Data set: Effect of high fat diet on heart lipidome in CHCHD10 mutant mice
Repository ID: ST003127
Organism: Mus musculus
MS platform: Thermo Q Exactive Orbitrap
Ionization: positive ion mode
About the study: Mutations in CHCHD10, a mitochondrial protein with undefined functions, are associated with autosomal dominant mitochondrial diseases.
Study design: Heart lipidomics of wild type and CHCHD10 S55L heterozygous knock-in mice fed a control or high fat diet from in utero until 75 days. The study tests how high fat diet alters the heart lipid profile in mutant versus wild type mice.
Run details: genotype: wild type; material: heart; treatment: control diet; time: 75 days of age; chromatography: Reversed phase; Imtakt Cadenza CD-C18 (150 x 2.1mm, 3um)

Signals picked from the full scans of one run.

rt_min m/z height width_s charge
21.53 558.5602 2.0e6 8 1
21.53 652.6342 1.5e6 8 1
21.53 974.7493 1.5e6 9 1
21.53 996.7305 1.0e6 9 1
21.53 667.6665 1.0e6 8 1
21.53 578.6585 1.0e6 11 1
21.53 746.6406 8.7e5 11 1
21.53 834.6346 6.2e5 9 -
21.53 740.6161 4.1e5 11 -
21.53 921.7129 3.0e5 13 -
21.53 282.2786 3.0e5 18 -
21.55 681.6854 3.4e6 8 1
21.55 1188.1553 2.9e6 7 1
21.55 337.2730 2.5e6 9 1
21.55 638.6161 1.9e6 17 1
21.55 684.5704 1.2e6 11 1
21.55 747.7323 1.0e6 9 1
21.55 733.7165 6.6e5 9 1
21.55 264.2680 6.0e5 8 -
21.55 690.6479 5.0e5 13 1
21.55 704.6651 3.2e5 12 1
21.57 780.5883 9.9e5 11 1
21.57 701.5414 5.9e5 8 1
21.57 626.6064 3.9e5 9 1
21.57 579.5341 2.8e5 7 -
21.59 758.6041 3.4e6 11 1
21.59 752.6387 1.1e6 13 1
21.59 726.6234 9.4e5 18 1
21.59 847.6874 3.5e5 9 -
21.61 818.6619 4.5e6 11 1
21.61 732.5886 1.8e6 8 1
21.61 754.5705 4.2e5 8 1
21.61 580.5849 4.2e5 9 -
21.61 779.6575 4.2e5 15 -
21.61 781.6688 3.0e5 19 -
21.63 841.7147 2.8e6 12 1
21.63 658.5525 2.2e6 11 1
21.63 721.7169 1.8e6 9 1
21.63 707.7014 1.6e6 7 1
21.63 714.6025 1.6e6 9 1
21.63 719.5577 8.0e5 7 1
21.63 584.5761 5.9e5 7 1
21.63 866.6599 5.6e5 15 1
21.63 693.6859 5.6e5 9 1
21.63 863.6966 3.8e5 12 -
21.65 688.5865 5.6e6 9 1
21.65 894.6931 3.3e6 9 1
21.65 803.6989 2.7e6 11 1
21.65 874.6520 2.2e6 9 1
21.65 693.5419 1.8e6 9 1
21.65 798.6806 1.5e6 8 1
21.65 664.6319 1.3e6 9 1
21.65 678.6499 9.0e5 11 1
21.65 904.7582 8.9e5 34 1
21.65 896.6368 7.9e5 12 1
21.65 852.6854 6.0e5 15 -
21.65 743.7037 4.4e5 12 1
21.65 920.7061 3.6e5 25 -
21.67 830.7066 8.1e5 8 1
21.67 709.5153 6.2e5 9 1
21.67 930.7745 5.7e5 32 -
21.67 780.6667 5.5e5 8 -
21.67 774.6353 3.3e5 11 -
21.67 910.7176 3.3e5 33 -
21.67 914.6155 3.2e5 9 1
21.69 1026.7727 1.0e6 9 1
21.69 793.6132 6.1e5 12 1
21.69 575.5030 5.8e5 9 -
21.69 769.6306 4.4e5 8 -
21.69 1052.7878 3.4e5 15 1
21.69 859.2500 3.3e5 6 -
21.69 938.6329 3.3e5 9 -
21.71 853.6536 4.4e6 8 1
21.71 838.1819 1.5e6 8 1
21.71 784.6195 5.8e5 20 -
21.71 895.6392 5.7e5 9 -
21.71 931.7765 5.7e5 15 -
21.71 1024.7655 5.3e5 8 1
21.71 880.1704 4.4e5 6 2
21.71 1031.7274 4.1e5 11 1
21.71 734.6026 3.5e5 8 -
21.73 922.6583 2.4e6 12 1
21.73 760.6191 1.2e6 12 1
21.73 905.6689 8.8e5 11 1
21.73 768.6271 5.0e5 9 -
21.73 686.5202 4.3e5 9 -
21.73 782.6023 3.8e5 9 -
21.73 598.5587 3.3e5 7 -
21.75 870.6931 5.4e6 10 1
21.77 740.6407 2.2e6 11 1
21.77 745.5956 5.5e5 10 -
21.77 676.5856 5.1e5 8 1
21.77 892.6745 4.8e5 10 1
21.77 675.5320 4.2e5 10 1
21.77 467.3727 4.0e5 12 -
21.79 670.5760 1.5e6 10 1
21.79 385.2732 6.0e5 10 1
21.79 651.5321 3.8e5 15 1
21.79 591.5336 3.6e5 8 -
21.81 766.6548 4.1e6 12 1
21.81 652.5871 2.3e6 14 1
21.81 850.6728 1.9e6 8 1
21.81 626.5711 1.5e6 8 1
21.81 828.6909 1.3e6 8 1
21.81 657.5423 1.2e6 12 -
21.81 771.6103 1.0e6 10 1
21.81 631.5270 9.7e5 8 -
21.81 828.6468 7.7e5 10 -
21.81 797.6260 7.5e5 11 1
21.81 646.5769 4.4e5 10 1
21.81 493.3883 4.3e5 13 1
21.81 673.5163 3.1e5 8 -
21.83 792.6706 2.6e6 11 1
21.83 666.6388 2.5e6 8 1
21.83 810.6815 9.6e5 13 1
21.83 688.6206 8.5e5 8 1
21.83 389.3045 3.7e5 16 -
21.83 1076.7898 3.6e5 12 1
21.85 580.6388 2.4e6 11 1
21.87 596.5975 2.1e6 8 1
21.87 784.6649 7.8e5 12 1
21.87 618.5786 6.0e5 7 1
21.87 737.5475 3.6e5 8 1
21.87 876.7265 3.4e5 14 -
21.87 740.6143 3.0e5 5 -
21.89 716.6181 2.7e6 11 1
21.89 802.6314 1.5e6 11 1
21.89 852.6466 1.4e6 10 -
21.89 721.5733 1.2e6 10 1
21.89 719.5602 3.3e5 7 1
21.89 773.6534 3.2e5 13 1
21.91 695.5578 2.2e6 16 1
21.91 640.6231 1.8e6 12 1
21.91 714.6039 7.6e5 8 1
21.91 695.7004 5.7e5 5 -
21.91 711.5313 5.6e5 17 1
21.91 678.6031 4.3e5 8 1
21.91 896.7087 4.3e5 11 -
21.91 824.6135 4.2e5 10 1
21.93 690.6024 5.0e6 10 1
21.93 672.5923 8.8e5 12 -
21.93 709.7170 7.2e5 8 1
21.93 677.5474 6.5e5 11 1
21.93 832.6748 5.3e5 11 1
21.93 907.6990 5.2e5 16 1
21.93 660.6294 4.6e5 8 1
21.93 652.6325 4.0e5 7 1
21.93 909.7130 3.8e5 31 -
21.93 797.4536 3.5e5 7 -
21.93 572.5756 3.0e5 10 -
21.95 738.6594 4.1e5 7 1
21.95 549.4882 3.2e5 10 1
21.97 628.5507 4.8e6 10 1
21.97 659.5219 2.7e6 11 1
21.97 675.4956 8.7e5 8 1
21.97 858.6923 8.0e5 11 1
21.97 633.5062 7.5e5 8 1
21.97 653.5480 5.8e5 8 -
21.97 696.6111 5.8e5 10 1
21.97 648.5919 5.7e5 7 1
21.97 662.6050 5.2e5 14 -
21.97 724.6435 3.4e5 10 1
21.97 710.6289 3.2e5 7 1
21.99 812.6962 5.1e6 9 1
21.99 786.5997 2.4e6 5 1
21.99 818.7177 2.1e6 11 1
21.99 792.5524 2.0e6 5 1
21.99 768.5535 1.5e6 5 1
21.99 836.6156 1.5e6 5 1
21.99 811.6030 1.2e6 5 1
21.99 902.7432 9.8e5 16 1
21.99 776.5581 6.9e5 7 -
21.99 759.6373 4.9e5 5 -
21.99 381.2991 4.2e5 8 -
21.99 814.5338 3.9e5 5 -
21.99 790.5348 3.7e5 17 1
21.99 736.7338 3.3e5 7 -
21.99 673.5975 3.1e5 10 -
21.99 355.2835 2.9e5 12 -
22.01 834.6780 6.1e6 8 1
22.01 656.5948 6.1e6 9 1
22.01 794.6854 1.6e6 9 1
22.01 850.6542 5.6e5 7 1
22.01 856.7134 3.1e5 11 -
22.01 933.7164 2.9e5 15 -
22.03 652.6724 1.3e6 7 1
22.03 851.6954 9.5e5 8 1
22.03 616.5802 9.5e5 13 -
22.03 1186.1882 6.3e5 5 1
22.03 638.6585 6.0e5 8 1
22.03 310.3101 4.5e5 8 -
22.05 666.6855 2.5e6 9 1
22.05 637.6359 9.2e5 7 -
22.05 722.6293 8.9e5 7 1
22.05 928.7593 8.7e5 12 1
22.05 651.6504 8.6e5 8 -
22.05 383.3151 3.1e5 15 -
22.07 685.5366 5.0e6 7 1
22.07 711.5522 1.8e6 7 1
22.07 701.5104 1.4e6 7 1
